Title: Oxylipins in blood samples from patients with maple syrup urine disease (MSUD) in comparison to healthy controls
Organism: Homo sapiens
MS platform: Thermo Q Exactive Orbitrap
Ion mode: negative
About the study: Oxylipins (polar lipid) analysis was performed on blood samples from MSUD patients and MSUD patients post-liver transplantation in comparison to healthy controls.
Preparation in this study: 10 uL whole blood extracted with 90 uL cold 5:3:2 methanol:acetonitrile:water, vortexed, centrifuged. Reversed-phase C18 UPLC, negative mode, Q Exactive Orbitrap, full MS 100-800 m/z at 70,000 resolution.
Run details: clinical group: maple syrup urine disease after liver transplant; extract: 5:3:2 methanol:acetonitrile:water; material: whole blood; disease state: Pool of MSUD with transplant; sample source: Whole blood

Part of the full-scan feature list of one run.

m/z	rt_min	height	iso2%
577.484	5.87	8.6e4	-
309.280	5.87	5.7e4	-
557.458	5.88	1.1e5	-
719.535	5.90	1.3e5	10
409.311	5.90	8.5e4	6
745.551	5.91	1.4e5	-
559.474	5.91	5.7e4	-
762.508	5.92	8.6e4	-
747.566	5.95	5.9e4	13
748.529	5.98	7.3e4	-
722.514	5.98	6.0e4	19
750.545	6.00	7.5e4	18
719.466	6.21	7.7e4	-
695.466	6.23	2.3e5	-
721.482	6.23	1.0e5	-
697.482	6.25	1.8e5	-
723.498	6.28	1.7e5	-
673.482	6.31	3.6e5	10
699.497	6.31	1.8e5	-
782.498	6.33	6.9e4	-
784.514	6.34	7.1e4	-
116.927	6.35	8.2e4	-
760.514	6.40	6.7e4	-
786.530	6.42	2.4e5	-
116.927	6.43	7.3e4	-
788.545	6.50	3.5e5	13
116.927	6.51	8.2e4	-
116.927	6.87	1.4e5	-
